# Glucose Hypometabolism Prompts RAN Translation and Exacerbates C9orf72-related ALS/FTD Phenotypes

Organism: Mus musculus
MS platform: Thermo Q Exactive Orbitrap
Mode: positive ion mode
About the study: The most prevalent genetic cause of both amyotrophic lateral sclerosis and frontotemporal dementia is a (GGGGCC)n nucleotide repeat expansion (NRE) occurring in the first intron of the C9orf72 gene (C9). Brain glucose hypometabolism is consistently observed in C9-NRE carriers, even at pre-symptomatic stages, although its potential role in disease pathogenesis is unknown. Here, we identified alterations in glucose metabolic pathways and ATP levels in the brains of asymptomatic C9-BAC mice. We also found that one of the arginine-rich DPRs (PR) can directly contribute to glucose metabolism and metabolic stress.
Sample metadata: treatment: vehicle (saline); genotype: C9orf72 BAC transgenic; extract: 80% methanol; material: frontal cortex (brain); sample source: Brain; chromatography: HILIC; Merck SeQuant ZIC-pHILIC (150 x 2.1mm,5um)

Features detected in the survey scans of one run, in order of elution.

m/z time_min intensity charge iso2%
250.051 5.26 1.3e5 - -
583.176 5.26 2.9e4 - -
268.126 5.28 3.5e5 - -
224.163 5.28 3.3e5 - -
407.097 5.28 1.6e5 - -
160.061 5.28 1.3e5 - -
366.071 5.28 9.7e4 - -
139.050 5.28 9.1e4 - -
144.174 5.28 3.4e4 - -
268.131 5.30 3.5e5 - -
565.166 5.30 3.4e5 - -
134.117 5.30 3.2e5 - -
128.106 5.30 9.6e4 - -
564.170 5.30 8.3e4 - -
230.211 5.30 6.2e4 - -
142.159 5.30 2.6e4 - -
184.111 5.30 2.3e4 - -
271.109 5.32 3.0e5 - -
461.179 5.32 1.3e5 - -
257.112 5.32 9.7e4 - -
448.073 5.32 7.7e4 - -
514.191 5.32 7.5e4 - -
84.063 5.34 2.7e5 - -
172.115 5.34 1.0e5 - -
230.139 5.34 7.4e4 - -
267.986 5.34 5.9e4 - -
129.102 5.34 5.8e4 - -
225.167 5.34 5.4e4 - -
187.122 5.34 5.1e4 - -
136.055 5.36 2.0e5 - -
136.111 5.36 1.6e5 - -
258.108 5.36 1.5e5 - -
129.065 5.36 5.8e4 - -
388.052 5.36 5.0e4 - -
182.144 5.36 2.5e4 - -
127.086 5.38 8.5e4 - -
316.160 5.38 7.9e4 - -
141.065 5.38 7.1e4 - -
210.087 5.38 5.3e4 - -
168.945 5.38 5.0e4 - -
225.167 5.38 4.8e4 - -
245.149 5.38 4.3e4 - -
145.133 5.38 4.0e4 - -
171.145 5.38 2.3e4 - -
276.179 5.40 1.2e5 - -
82.048 5.40 8.7e4 - -
235.117 5.40 3.9e4 - -
162.127 5.40 3.4e4 - -
104.070 5.42 3.7e5 - -
128.953 5.42 2.9e5 - -
347.148 5.42 2.5e5 1 -
112.050 5.42 1.3e5 - -
371.079 5.42 5.6e4 - -
254.148 5.42 4.7e4 - -
164.081 5.42 4.3e4 - -
132.076 5.42 4.0e4 - -
135.054 5.42 3.8e4 - -
250.179 5.42 3.6e4 - -
156.076 5.42 3.5e4 - -
200.164 5.42 3.5e4 - -
373.078 5.42 3.5e4 - -
144.927 5.44 7.5e4 - -
169.079 5.44 6.7e4 - -
173.091 5.44 3.6e4 - -
214.144 5.44 2.8e4 - -
494.017 5.46 4.7e4 - -
158.043 5.46 4.2e4 - -
508.324 5.46 3.0e4 - -
194.153 5.46 2.5e4 - -
196.096 5.48 2.6e5 - -
136.067 5.48 2.4e5 - -
136.069 5.48 9.9e4 - -
136.070 5.48 5.6e4 - -
190.107 5.48 3.4e4 - -
182.081 5.48 2.8e4 - -
493.648 5.48 2.6e4 - -
258.148 5.48 2.2e4 - -
143.125 5.48 2.2e4 - -
239.009 5.48 2.1e4 - -
381.161 5.50 2.1e5 1 -
266.195 5.50 1.4e5 1 -
114.061 5.50 1.1e5 - -
253.127 5.50 9.0e4 - -
275.109 5.50 4.3e4 - -
371.166 5.50 4.2e4 - -
174.185 5.50 3.3e4 - -
208.127 5.50 3.1e4 - -
819.506 5.50 2.2e4 - -
249.120 5.52 2.9e5 1 -
270.154 5.52 1.6e5 - -
199.122 5.52 8.7e4 - -
146.018 5.52 4.5e4 - -
274.164 5.52 4.4e4 - -
775.982 5.52 3.2e4 - -
169.133 5.52 2.9e4 - -
377.227 5.52 2.6e4 - -
254.174 5.54 6.1e4 - -
314.090 5.54 4.6e4 - -
709.441 5.54 3.0e4 - -
129.146 5.54 2.4e4 - -
220.970 5.54 2.4e4 - -
420.330 5.54 2.1e4 - -
104.070 5.57 3.4e5 - -
244.931 5.57 3.5e4 - -
753.468 5.57 2.8e4 - -
355.171 5.57 2.7e4 - -
198.127 5.57 2.6e4 - -
186.148 5.57 2.5e4 - -
523.000 5.57 2.2e4 - -
106.050 5.57 2.1e4 - -
758.218 5.59 2.2e4 - -
114.057 5.61 1.0e5 - -
136.021 5.61 5.2e4 - -
171.099 5.61 4.3e4 - -
271.091 5.61 4.3e4 - -
248.163 5.61 4.1e4 - -
322.909 5.61 3.5e4 - -
797.493 5.61 3.2e4 2 -
131.117 5.61 2.7e4 - -
106.065 5.61 2.4e4 - -
685.200 5.61 2.4e4 - -
145.985 5.61 2.4e4 - -
117.065 5.61 2.4e4 - -
552.685 5.61 2.3e4 - -
114.060 5.63 1.6e5 1 -
104.107 5.63 5.6e4 - -
216.160 5.63 2.9e4 - -
210.169 5.63 2.4e4 - -
152.022 5.65 2.1e5 - -
210.133 5.65 8.8e4 - -
188.127 5.65 5.4e4 - -
695.375 5.65 5.0e4 1 -
170.117 5.65 4.7e4 - -
173.116 5.65 4.2e4 - -
218.050 5.65 3.4e4 - -
146.109 5.65 3.3e4 - -
438.072 5.65 3.0e4 - -
111.091 5.65 2.7e4 - -
146.106 5.65 2.5e4 - -
75.100 5.65 2.4e4 - -
753.968 5.65 2.3e4 - -
206.139 5.65 2.3e4 - -
270.169 5.67 3.5e5 1 -
249.106 5.67 2.8e5 1 -
170.096 5.67 2.5e5 - -
155.092 5.67 2.0e5 - -
87.044 5.67 1.1e5 - -
147.114 5.67 7.7e4 - -
158.029 5.67 5.8e4 - -
203.138 5.67 5.7e4 - -
253.060 5.67 4.6e4 - -
84.044 5.67 4.3e4 - -
289.046 5.67 4.2e4 - -
213.159 5.67 3.2e4 - -
211.126 5.67 3.1e4 - -
233.149 5.67 2.9e4 - -
183.112 5.67 2.7e4 - -
134.096 5.67 2.7e4 - -
231.144 5.67 2.6e4 - -
252.158 5.67 2.4e4 - -
291.043 5.67 2.2e4 - -
203.081 5.67 2.2e4 - -
178.122 5.70 2.7e5 - -
177.074 5.70 2.3e5 - -
86.071 5.70 1.0e5 - -
186.091 5.70 8.3e4 - -
217.014 5.70 6.7e4 - -
179.994 5.70 3.3e4 - -
775.481 5.70 3.0e4 - -
179.117 5.70 3.0e4 - -
199.056 5.70 2.9e4 - -
731.455 5.70 2.8e4 2 -
440.069 5.70 2.7e4 - -
284.170 5.70 2.6e4 - -
133.063 5.70 2.4e4 - -
301.186 5.70 2.2e4 - -
189.138 5.70 2.2e4 - -
114.071 5.72 2.3e5 - -
114.075 5.72 7.5e4 - -
279.130 5.72 7.0e4 - -
163.123 5.72 5.7e4 - -
294.036 5.72 2.9e4 - -
240.032 5.72 2.6e4 - -
232.169 5.72 2.6e4 - -
611.182 5.72 2.6e4 - -
165.136 5.72 2.4e4 - -
166.072 5.74 2.7e5 1 -
146.112 5.74 1.4e5 - -
228.231 5.74 4.3e4 - -
262.981 5.74 4.0e4 - -
96.063 5.74 3.8e4 - -
162.008 5.74 3.1e4 - -
219.012 5.74 3.1e4 - -
134.060 5.74 3.0e4 - -
148.042 5.76 6.7e4 - -
120.055 5.76 6.2e4 - -
220.001 5.76 2.2e4 - -
130.122 5.78 2.4e5 1 -
146.980 5.78 1.8e5 - -
188.106 5.78 2.8e4 - -
176.037 5.78 2.8e4 - -
133.071 5.80 2.3e4 - -
150.091 5.85 3.2e5 - -
206.027 5.85 2.9e4 - -
115.122 5.85 2.8e4 - -
100.039 5.85 2.6e4 - -
126.091 5.87 7.3e4 - -
208.096 5.87 6.9e4 - -
366.150 5.87 5.8e4 - -
412.235 5.87 5.4e4 - -
125.090 5.87 4.8e4 - -
381.161 5.87 3.1e4 - -
265.176 5.87 2.4e4 - -
250.179 5.87 2.4e4 - -
302.173 5.87 2.4e4 - -
133.076 5.87 2.2e4 - -
215.117 5.87 2.2e4 - -
159.091 5.87 2.1e4 - -
311.145 5.89 4.5e4 - -
339.140 5.89 3.0e4 - -
149.070 5.91 1.1e5 - -
325.153 5.91 7.3e4 - -
493.279 5.91 6.7e4 - -
134.081 5.91 5.6e4 - -
268.091 5.91 4.4e4 - -
311.021 5.91 4.1e4 - -
122.060 5.91 3.9e4 - -
169.096 5.91 3.7e4 - -
349.060 5.91 3.1e4 - -
160.169 5.91 2.7e4 - -
161.128 5.91 2.7e4 - -
343.043 5.91 2.5e4 - -
184.107 5.91 2.4e4 - -
323.137 5.91 2.3e4 - -
216.195 5.91 2.2e4 - -
74.096 5.93 3.4e5 - -
216.170 5.93 1.2e5 - -
138.054 5.93 1.1e5 - -
305.013 5.93 4.5e4 - -
153.138 5.93 3.3e4 - -
113.034 5.93 3.2e4 - -
228.195 5.93 3.2e4 - -
242.151 5.93 2.7e4 - -
204.122 5.93 2.4e4 - -
326.144 5.93 2.2e4 - -
199.107 5.93 2.2e4 - -
202.107 5.93 2.2e4 - -
289.039 5.96 2.5e5 1 -
148.096 5.96 1.9e5 - -
479.190 5.96 1.3e5 1 -
148.111 5.96 7.2e4 - -
268.131 5.96 6.7e4 - -
384.070 5.96 6.0e4 - -
268.118 5.96 5.6e4 - -
275.074 5.96 5.5e4 - -
226.081 5.96 5.1e4 - -
268.116 5.96 4.9e4 - -
555.090 5.96 3.9e4 - -
371.031 5.96 2.8e4 - -
126.102 5.96 2.7e4 - -
257.148 5.96 2.6e4 - -
196.107 5.96 2.3e4 - -
470.990 5.96 2.1e4 - -
125.070 5.98 2.5e5 1 -
250.050 5.98 1.5e5 - -
340.135 5.98 1.5e5 - -
190.107 5.98 6.4e4 - -
197.100 5.98 5.5e4 - -
174.112 5.98 4.8e4 - -
255.133 5.98 4.1e4 - -
210.079 5.98 3.5e4 - -
325.016 5.98 3.4e4 - -
190.179 5.98 3.1e4 - -
214.144 5.98 2.5e4 - -
134.071 5.98 2.4e4 - -
147.076 5.98 2.3e4 - -
147.055 5.98 2.3e4 - -
245.076 5.98 2.1e4 - -
247.110 6.00 2.6e5 1 -
270.147 6.00 1.2e5 - -
175.118 6.00 5.7e4 - -
362.206 6.00 5.6e4 - -
357.212 6.00 5.3e4 - -
533.108 6.00 3.3e4 - -
172.096 6.00 3.2e4 - -
160.096 6.00 3.1e4 - -
327.066 6.00 2.6e4 - -
193.133 6.00 2.4e4 - -
320.095 6.02 4.0e4 - -
310.174 6.02 4.0e4 - -
241.141 6.02 3.0e4 - -
367.139 6.02 2.8e4 - -
316.185 6.02 2.8e4 - -
212.083 6.02 2.7e4 - -
208.107 6.02 2.3e4 - -
108.044 6.02 2.2e4 - -
86.023 6.02 2.2e4 - -
154.122 6.04 2.9e4 - -
162.075 6.04 2.8e4 - -
215.138 6.06 3.2e5 - -
189.123 6.06 1.4e5 - -
298.113 6.06 1.3e5 1 -
215.069 6.06 1.2e5 1 -
368.135 6.06 9.4e4 - -
103.086 6.06 8.0e4 - -
189.073 6.06 6.9e4 - -
142.086 6.06 5.2e4 - -
351.172 6.06 4.8e4 - -
156.076 6.06 3.7e4 - -
89.071 6.06 3.4e4 - -
231.133 6.06 2.6e4 - -
214.073 6.06 2.6e4 - -
283.114 6.06 2.4e4 - -
127.111 6.06 2.1e4 - -
150.054 6.09 8.8e4 - -
334.141 6.09 7.4e4 - -
176.127 6.09 3.7e4 - -
405.144 6.09 3.4e4 - -
410.179 6.09 2.9e4 - -
308.153 6.09 2.7e4 - -
112.039 6.09 2.6e4 - -
234.169 6.09 2.4e4 - -
127.061 6.09 2.4e4 - -
494.282 6.09 2.2e4 - -
310.146 6.11 3.9e5 1 -
250.104 6.11 3.6e5 1 -
309.150 6.11 2.0e5 - -
210.113 6.11 1.3e5 - -
232.048 6.11 9.2e4 - -
222.148 6.11 8.2e4 - -
159.019 6.11 5.2e4 - -
193.087 6.11 4.7e4 - -
315.101 6.11 4.5e4 - -
132.076 6.11 4.3e4 - -
191.022 6.11 3.8e4 - -
127.050 6.11 3.2e4 - -
209.117 6.11 2.8e4 - -
186.112 6.11 2.8e4 - -
237.051 6.11 2.6e4 - -
119.034 6.11 2.3e4 - -
121.039 6.13 3.3e5 1 -
314.086 6.13 1.7e5 - -
313.090 6.13 8.3e4 - -
210.134 6.13 7.0e4 - -
117.102 6.13 6.7e4 - -
174.091 6.13 5.1e4 - -
216.141 6.13 5.0e4 - -
414.119 6.13 4.7e4 - -
413.123 6.13 4.5e4 - -
293.120 6.13 4.4e4 - -
239.138 6.13 4.2e4 - -
200.106 6.13 4.2e4 - -
175.044 6.13 3.2e4 - -
128.081 6.13 3.2e4 - -
224.185 6.13 3.0e4 - -
469.173 6.13 2.9e4 - -
409.182 6.13 2.4e4 - -
165.137 6.13 2.3e4 - -
202.106 6.13 2.1e4 - -
240.108 6.15 2.8e5 1 -
404.141 6.15 1.9e5 - -
276.179 6.15 1.0e5 - -
126.066 6.15 9.1e4 - -
231.169 6.15 7.8e4 - -
286.175 6.15 6.5e4 - -
269.159 6.15 5.6e4 - -
132.065 6.15 5.6e4 - -
176.164 6.15 5.2e4 - -
272.099 6.15 4.8e4 - -
146.153 6.15 4.6e4 - -
193.100 6.15 4.3e4 - -
145.097 6.15 4.2e4 - -
137.087 6.15 3.7e4 - -
143.117 6.15 3.4e4 - -
153.102 6.15 3.3e4 - -
200.127 6.15 3.2e4 - -
179.069 6.15 3.1e4 - -
76.039 6.15 2.9e4 - -
187.107 6.15 2.7e4 - -
140.081 6.15 2.6e4 - -
243.169 6.15 2.6e4 - -
210.148 6.17 3.8e5 1 -
137.037 6.17 1.6e5 - -
180.101 6.17 1.3e5 - -
137.035 6.17 1.2e5 - -
159.021 6.17 1.1e5 - -
307.150 6.17 5.9e4 - -
157.097 6.17 4.3e4 - -
224.113 6.17 3.9e4 - -
142.049 6.17 2.9e4 - -
167.117 6.17 2.6e4 - -
155.075 6.17 2.5e4 - -
160.024 6.19 2.4e5 - -
88.075 6.19 2.1e5 - -
164.106 6.19 1.7e5 - -
167.081 6.19 8.6e4 - -
202.991 6.19 7.9e4 - -
339.029 6.19 7.0e4 - -
119.035 6.19 6.2e4 - -
274.080 6.19 4.3e4 - -
